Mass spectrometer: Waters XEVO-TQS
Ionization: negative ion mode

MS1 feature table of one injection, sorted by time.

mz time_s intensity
201.022 533 1.3e6
154.798 533 8.8e5
154.990 533 8.4e5
255.438 533 6.6e5
209.024 533 5.3e5
154.734 536 1.4e6
116.448 536 1.1e6
155.182 536 9.1e5
154.862 536 9.0e5
220.932 536 7.4e5
255.118 536 7.3e5
155.054 539 1.8e6
166.834 539 1.6e6
174.709 539 1.0e6
166.770 539 7.8e5
65.805 539 6.2e5
223.172 539 5.0e5
61.835 539 4.3e5
196.732 541 1.3e6
232.711 541 1.1e6
174.645 541 1.0e6
232.775 541 9.8e5
83.220 541 4.8e5
94.872 544 2.8e6
174.773 544 1.5e6
196.988 544 1.2e6
140.649 544 8.3e5
220.868 544 7.1e5
117.089 547 2.4e6
194.748 547 1.6e6
175.029 547 1.0e6
216.450 547 1.0e6
196.924 547 9.4e5
154.350 547 8.6e5
336.612 547 8.0e5
217.411 547 6.6e5
96.857 547 5.3e5
137.832 547 4.5e5
149.100 547 4.0e5
173.877 549 8.1e5
65.677 549 7.4e5
191.162 549 5.6e5
117.153 552 2.1e6
62.219 552 1.2e6
65.933 552 1.0e6
65.613 552 7.3e5
118.689 552 7.0e5
304.732 552 6.4e5
65.869 554 1.9e6
172.404 554 1.0e6
119.265 554 9.5e5
216.514 554 8.2e5
283.030 554 7.9e5
119.329 554 7.7e5
336.996 554 5.9e5
254.798 554 4.7e5
95.128 557 2.7e6
173.044 557 1.8e6
191.098 557 1.7e6
141.225 557 1.4e6
217.219 557 1.3e6
140.713 557 8.7e5
178.998 557 8.1e5
118.945 557 7.2e5
194.363 557 5.4e5
141.289 560 1.8e6
173.236 560 1.6e6
95.320 560 1.3e6
61.707 560 1.2e6
200.894 560 1.2e6
239.113 560 9.6e5
175.157 560 9.0e5
140.649 560 8.8e5
233.096 560 7.4e5
105.756 560 7.1e5
196.540 560 6.6e5
156.847 560 6.3e5
190.842 560 5.0e5
108.830 560 4.6e5
117.025 562 2.5e6
116.576 562 2.4e6
116.640 562 2.2e6
174.965 562 1.5e6
167.346 562 6.9e5
155.246 562 5.8e5
72.656 562 4.7e5
116.833 565 3.1e6
175.285 565 1.1e6
66.125 565 1.1e6
173.364 565 7.2e5
116.897 568 2.9e6
116.961 568 2.5e6
59.338 568 2.3e6
216.899 568 2.1e6
196.668 568 1.0e6
185.080 568 7.5e5
58.442 568 7.1e5
254.862 568 5.8e5
195.772 568 5.1e5
208.512 568 4.3e5
